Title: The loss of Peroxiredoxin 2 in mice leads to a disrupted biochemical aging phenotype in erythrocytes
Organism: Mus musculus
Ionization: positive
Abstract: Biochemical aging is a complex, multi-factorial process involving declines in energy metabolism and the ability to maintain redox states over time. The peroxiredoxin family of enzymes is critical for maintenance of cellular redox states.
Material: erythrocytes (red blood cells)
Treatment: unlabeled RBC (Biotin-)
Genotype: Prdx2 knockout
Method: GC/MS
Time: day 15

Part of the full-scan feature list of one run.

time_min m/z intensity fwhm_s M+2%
16.21 210.1 6.9e4 3 -
16.21 96.1 2.8e5 10 -
16.22 72.3 1.9e5 2 -
16.23 355.2 1.9e5 3 -
16.23 190.6 1.1e5 1 -
16.23 222.1 8.1e4 3 -
16.23 78.1 7.3e4 4 -
16.23 340.0 6.9e4 2 -
16.24 267.1 2.0e5 15 -
16.25 253.1 6.2e4 1 -
16.25 135.1 1.1e5 6 -
16.25 248.8 6.6e4 2 -
16.25 415.1 1.2e5 3 -
16.25 129.1 7.2e4 1 -
16.25 268.1 6.3e4 2 -
16.26 177.1 9.2e4 4 -
16.26 59.1 8.3e4 6 -
16.27 280.4 1.3e5 2 -
16.27 343.1 1.1e5 3 -
16.27 163.0 7.3e4 4 -
16.27 131.0 6.2e4 4 -
16.27 326.1 9.0e4 4 -
16.27 133.9 6.6e4 4 -
16.27 284.1 7.0e4 2 -
16.28 431.2 6.6e4 3 -
16.28 203.5 6.9e4 3 -
16.29 269.1 7.5e4 1 -
16.29 117.0 8.7e4 1 -
16.30 280.3 1.0e5 2 -
16.30 145.2 6.2e4 7 -
16.30 72.3 1.7e5 2 -
16.30 220.5 8.8e4 2 -
16.31 340.4 1.1e5 3 -
16.31 223.2 6.5e4 2 -
16.31 95.2 6.6e4 1 -
16.32 77.2 6.1e4 6 -
16.32 343.1 1.3e5 2 -
16.32 251.0 8.8e4 2 -
16.32 132.2 7.8e4 2 -
16.34 325.6 6.6e4 3 -
16.34 131.2 6.4e4 5 -
16.34 266.2 1.3e5 1 -
16.34 148.1 1.0e5 7 -
16.35 115.1 7.5e4 2 -
16.35 119.2 7.2e4 1 -
16.36 222.2 6.5e4 1 -
16.36 133.9 6.1e4 3 -
16.36 119.0 7.3e4 1 -
16.37 340.0 7.8e4 2 -
16.37 284.3 7.6e4 2 -
16.37 97.2 6.4e4 2 -
16.37 309.9 1.1e5 2 -
16.37 149.2 8.5e4 1 -
16.37 295.2 7.5e4 3 -
16.38 205.6 1.8e5 12 -
16.38 135.1 1.5e5 2 -
16.38 310.4 1.0e5 2 -
16.38 95.0 8.4e4 1 -
16.38 146.1 8.0e4 1 -
16.38 128.7 7.7e4 2 -
16.38 71.2 6.1e4 4 -
16.38 129.1 2.7e5 2 -
16.38 96.0 2.4e5 14 -
16.38 75.1 2.3e5 6 -
16.38 197.3 6.6e4 2 -
16.39 72.3 1.6e5 1 -
16.39 280.2 1.6e5 4 -
16.39 401.1 9.1e4 2 -
16.39 309.1 7.6e4 1 -
16.39 67.1 7.2e4 2 -
16.39 146.5 1.4e5 2 -
16.39 326.1 8.5e4 3 -
16.39 55.1 7.9e4 3 -
16.39 78.0 7.8e4 2 -
16.39 132.2 7.1e4 2 -
16.39 69.1 7.0e4 2 -
16.39 249.0 6.9e4 3 -
16.39 57.2 6.9e4 2 -
16.40 415.3 9.7e4 4 -
16.40 204.2 8.0e4 4 -
16.40 96.9 8.0e4 2 -
16.40 88.9 6.1e4 1 -
16.41 132.7 1.7e5 3 -
16.41 71.9 9.5e4 4 -
16.41 220.7 8.5e4 2 -
16.41 249.3 6.7e4 7 -
16.41 130.8 6.6e4 3 -
16.41 194.1 9.4e4 2 -
16.42 96.4 1.9e5 2 -
16.42 266.3 7.6e4 3 -
16.42 279.9 8.2e4 3 -
16.42 356.2 7.1e4 2 -
16.43 190.5 1.3e5 4 -
16.43 210.2 9.3e4 3 -
16.43 354.4 6.6e4 1 -
16.44 192.2 1.3e5 3 -
16.44 340.5 1.0e5 2 -
16.44 204.6 1.2e5 2 -
16.44 430.2 9.3e4 1 -
16.44 203.4 8.6e4 1 -
16.45 190.0 6.1e4 2 -
16.45 428.7 9.7e4 1 -
16.45 439.1 1.3e5 1 -
16.45 440.3 7.8e4 1 -
16.45 295.1 6.4e4 2 -
16.46 266.1 7.2e4 1 -
16.46 132.1 6.8e4 3 -
16.47 134.0 7.3e4 1 -
16.47 177.1 9.5e4 7 -
16.47 248.9 6.7e4 2 -
16.47 219.2 6.1e4 2 -
16.48 430.4 8.3e4 2 -
16.48 72.4 3.0e5 4 -
16.49 428.8 1.2e5 1 -
16.49 326.2 8.4e4 3 -
16.49 355.1 1.5e5 3 -
16.49 205.2 1.5e5 6 -
16.49 149.1 8.0e4 2 -
16.49 121.2 6.6e4 1 -
16.50 96.4 8.9e4 3 -
16.50 195.2 6.2e4 1 -
16.51 266.0 7.9e4 2 -
16.51 431.2 7.8e4 3 -
16.52 253.2 6.1e4 2 -
16.53 210.1 6.6e4 4 -
16.53 399.2 6.1e4 1 -
16.54 415.2 8.9e4 4 -
16.54 340.4 8.7e4 1 -
16.54 268.2 7.6e4 2 -
16.54 135.2 8.7e4 5 -
16.54 134.2 7.5e4 2 -
16.55 59.2 9.6e4 1 -
16.55 96.8 8.6e4 1 -
16.56 295.2 6.4e4 3 -
16.57 342.4 1.1e5 4 -
16.57 194.2 6.1e4 2 -
16.57 417.2 7.2e4 1 -
16.58 131.2 7.2e4 2 -
16.59 340.2 9.4e4 1 -
16.59 265.9 6.3e4 3 -
16.59 190.3 6.2e4 1 -
16.59 203.2 7.1e4 5 -
16.59 279.4 6.7e4 4 -
16.59 97.2 7.7e4 3 -
16.60 399.1 7.6e4 2 -
16.61 415.1 9.7e4 1 -
16.61 75.9 7.2e4 2 -
16.62 134.0 6.3e4 2 -
16.62 204.0 9.0e4 3 -
16.62 177.1 1.4e5 1 -
16.62 77.2 7.6e4 1 -
16.63 205.6 1.3e5 1 -
16.63 194.2 6.6e4 5 -
16.63 343.1 1.3e5 5 -
16.63 249.1 1.0e5 3 -
16.63 326.1 8.5e4 2 -
16.63 356.1 6.2e4 3 -
16.64 268.1 6.9e4 1 -
16.64 190.2 6.1e4 5 -
16.65 133.0 2.6e5 5 -
16.65 72.0 1.1e5 2 -
16.65 96.7 7.9e4 2 -
16.65 415.3 6.1e4 2 -
16.65 280.3 1.3e5 4 -
16.65 135.2 6.7e4 2 -
16.65 163.0 6.5e4 3 -
16.66 324.9 1.0e5 2 -
16.66 132.1 6.2e4 3 -
16.66 95.1 6.4e4 3 -
16.66 266.6 8.5e4 2 -
16.67 428.9 1.1e5 2 -
16.67 135.3 8.2e4 1 -
16.68 205.2 1.3e5 2 -
16.68 279.3 6.7e4 5 -
16.69 205.5 1.3e5 6 -
16.69 340.1 9.8e4 2 -
16.69 268.1 7.9e4 3 -
16.69 430.1 6.7e4 4 -
16.69 116.9 6.3e4 3 -
16.69 328.1 8.4e4 1 -
16.69 55.1 6.8e4 3 -
16.69 71.2 6.6e4 1 -
16.69 148.9 6.6e4 2 -
16.70 149.2 1.0e5 2 -
16.70 204.9 7.0e4 4 -
16.71 197.2 1.2e5 1 -
16.71 429.1 1.9e5 2 -
16.71 265.1 1.3e5 5 -
16.71 96.8 8.8e4 3 -
16.71 72.0 7.9e4 2 -
16.71 117.2 7.0e4 2 -
16.72 210.1 8.7e4 1 -
16.72 356.2 7.0e4 1 -
16.72 279.7 6.9e4 3 -
16.72 134.7 1.1e5 1 -
16.72 132.4 8.4e4 2 -
16.72 145.9 6.3e4 1 -
16.73 249.1 8.9e4 7 -
16.73 357.1 9.7e4 2 -
16.74 146.5 1.4e5 1 -
16.74 135.1 7.8e4 8 -
16.74 267.2 1.3e5 3 -
16.74 203.4 6.7e4 3 -
16.75 192.6 9.4e4 1 -
16.75 355.1 1.9e5 3 -
16.75 326.7 1.1e5 1 -
16.75 190.2 8.2e4 1 -
16.75 133.8 7.5e4 1 -
16.76 176.5 8.0e4 2 -
16.76 326.0 6.2e4 1 -
16.76 205.9 2.3e5 3 -
16.76 430.0 9.6e4 5 -
16.76 295.1 6.6e4 1 -
16.77 327.1 1.6e5 1 -
16.77 193.1 2.4e5 8 -
16.78 343.0 1.3e5 2 -
16.79 146.2 9.5e4 1 -
16.79 430.3 8.3e4 4 -
16.79 266.1 6.9e4 1 -
16.79 251.1 6.6e4 6 -
16.79 340.7 1.8e5 3 -
16.79 131.3 8.2e4 3 -
16.80 280.6 2.4e5 2 -
16.81 415.1 1.0e5 4 -
16.82 96.1 2.4e5 5 -
16.82 326.5 9.6e4 1 -
16.82 193.6 9.5e4 2 -
16.82 220.4 6.9e4 2 -
16.82 78.1 8.2e4 1 -
16.82 204.0 7.7e4 4 -
16.83 354.9 1.6e5 2 -
16.83 356.0 8.3e4 1 -
16.83 190.0 6.1e4 4 -
16.83 177.1 1.0e5 5 -
16.83 95.2 7.6e4 1 -
16.83 264.9 6.8e4 3 -
16.84 119.0 1.0e5 3 -
16.84 431.0 6.3e4 2 -
16.84 197.1 6.3e4 2 -
16.84 96.7 7.2e4 4 -
16.84 328.1 6.4e4 2 -
16.86 401.2 7.8e4 3 -
16.86 163.0 7.7e4 4 -
16.86 430.1 1.0e5 2 -
16.86 77.0 7.4e4 3 -
16.87 342.2 1.3e5 3 -
16.87 97.0 6.9e4 2 -
16.87 503.2 6.3e4 3 -
16.88 220.7 9.2e4 3 -
16.88 146.1 7.5e4 1 -
16.89 149.1 8.3e4 4 -
16.89 431.2 7.9e4 4 -
16.89 146.5 9.7e4 2 -
16.89 165.1 6.1e4 3 -
16.90 401.1 6.3e4 2 -
16.91 356.9 9.9e4 2 -
16.91 118.5 6.4e4 3 -
16.91 340.3 1.2e5 2 -
16.91 325.5 8.0e4 3 -
16.91 324.0 7.5e4 1 -
16.91 250.0 6.2e4 1 -
16.91 55.1 7.2e4 1 -
16.91 204.1 6.4e4 3 -
16.92 283.1 1.9e5 2 -
16.92 342.0 1.9e5 7 -
16.92 280.3 1.3e5 4 -
16.92 96.9 7.6e4 3 -
16.92 179.2 6.8e4 1 -
16.92 162.8 6.1e4 2 -
16.93 220.9 1.3e5 3 -
16.93 430.2 9.4e4 2 -
16.93 222.8 7.2e4 1 -
16.93 194.0 6.7e4 4 -
16.93 343.1 1.3e5 3 -
16.94 95.3 8.3e4 3 -
16.94 265.4 6.6e4 2 -
16.94 135.2 1.1e5 2 -
16.94 415.2 6.9e4 7 -
16.94 205.3 1.5e5 3 -
16.94 190.3 7.9e4 3 -
16.94 78.0 7.0e4 2 -
16.94 222.1 6.5e4 2 -
16.95 325.2 1.1e5 2 -
16.95 146.5 1.1e5 3 -
16.96 326.1 7.7e4 8 -
16.96 197.3 6.4e4 1 -
16.96 59.1 7.4e4 1 -
16.96 399.5 7.1e4 3 -
16.97 265.1 1.2e5 5 -
16.97 72.2 1.5e5 5 -
16.98 357.1 7.4e4 3 -
16.98 203.1 6.2e4 1 -
16.98 95.7 1.8e5 2 -
16.98 80.9 6.9e4 1 -
16.98 177.3 6.8e4 5 -
16.99 149.1 1.0e5 3 -
16.99 325.6 7.2e4 2 -
16.99 119.1 7.1e4 4 -
16.99 192.1 1.1e5 12 -
16.99 146.1 6.7e4 3 -
16.99 96.0 1.9e5 6 -
17.00 328.1 6.4e4 1 -
17.00 248.9 9.7e4 5 -
17.01 195.1 7.2e4 2 -
17.01 340.3 1.4e5 1 -
17.02 135.0 8.5e4 6 -
17.03 205.9 2.0e5 8 -
17.03 283.1 1.7e5 6 -
17.03 77.0 8.1e4 3 -
17.03 400.9 6.5e4 1 -
17.04 250.1 6.9e4 2 -
17.04 115.1 6.2e4 3 -
17.04 78.2 7.4e4 2 -
17.05 176.1 6.6e4 1 -
17.06 251.0 1.0e5 2 -
17.06 149.0 8.6e4 3 -
17.06 197.2 6.2e4 1 -
17.06 72.4 2.7e5 2 -
17.06 205.2 1.4e5 3 -
17.06 415.1 9.3e4 3 -
17.06 266.1 7.3e4 1 -
17.07 148.1 1.2e5 3 -
17.07 163.1 8.1e4 1 -
17.07 253.2 6.2e4 2 -
17.07 249.1 1.0e5 3 -
17.08 145.9 8.2e4 2 -
17.08 117.1 7.7e4 4 -
17.08 95.3 6.7e4 4 -
17.09 190.5 1.0e5 6 -
17.09 210.2 9.4e4 2 -
17.09 280.3 1.8e5 2 -
17.09 428.9 1.1e5 3 -
17.09 431.2 8.1e4 4 -
17.10 430.2 1.0e5 1 -
17.11 223.2 6.5e4 1 -
17.11 295.2 6.2e4 2 -
17.11 356.2 6.5e4 13 -
17.12 132.1 6.2e4 5 -
17.12 266.1 8.2e4 2 -
17.12 131.2 8.2e4 1 -
17.13 163.1 7.4e4 3 -
17.13 204.5 6.3e4 6 -
17.14 205.9 1.4e5 1 -
17.15 430.4 8.1e4 3 -
17.16 146.3 1.4e5 2 -
17.16 343.2 1.2e5 1 -
17.17 223.1 6.9e4 2 -
17.17 430.1 8.0e4 2 -
17.17 149.2 7.1e4 2 -
17.17 269.1 6.6e4 1 -
17.18 401.0 7.4e4 1 -
17.19 279.8 6.3e4 2 -
17.20 205.5 1.5e5 4 -
17.20 95.2 8.3e4 2 -
17.20 415.2 6.8e4 2 -
17.20 354.8 1.1e5 3 -
17.20 284.1 7.6e4 2 -
17.21 118.8 7.4e4 3 -
17.22 429.9 6.1e4 2 -
17.22 205.2 1.5e5 3 -
17.22 77.0 8.2e4 3 -
17.22 190.3 7.2e4 2 -
17.23 340.7 1.9e5 2 -
17.23 356.2 6.6e4 1 -
17.23 249.0 1.0e5 1 -
17.23 164.9 7.9e4 1 -
17.23 357.3 6.2e4 2 -
17.24 220.4 6.8e4 3 -
17.24 129.1 6.8e4 4 -
17.25 204.8 9.7e4 3 -
17.25 268.1 7.2e4 3 -
17.25 145.2 7.2e4 3 -
17.25 55.1 7.1e4 3 -
17.26 204.3 9.1e4 2 -
17.26 326.2 1.0e5 2 -
17.27 72.2 1.4e5 6 -
17.27 146.6 1.2e5 3 -
17.27 280.1 1.1e5 2 -
17.27 146.0 9.5e4 2 -
17.28 340.3 1.2e5 2 -
17.29 192.2 1.3e5 3 -
17.29 269.1 8.1e4 1 -
17.29 264.5 6.6e4 1 -
17.29 284.1 6.5e4 3 -
17.30 146.5 1.6e5 2 -
17.30 343.0 1.2e5 3 -
17.30 96.8 7.6e4 4 -
17.30 430.2 8.4e4 3 -
17.31 148.1 1.6e5 2 -
17.32 416.1 9.6e4 1 -
17.32 135.1 7.8e4 8 -
17.34 399.2 7.3e4 2 -
17.34 266.2 6.7e4 4 -
17.34 149.1 9.6e4 5 -
17.34 253.4 7.3e4 1 -
17.34 431.1 6.9e4 2 -
17.34 189.3 6.1e4 1 -
17.35 415.2 8.6e4 2 -
17.35 194.1 7.4e4 4 -
17.35 325.1 1.9e5 2 -
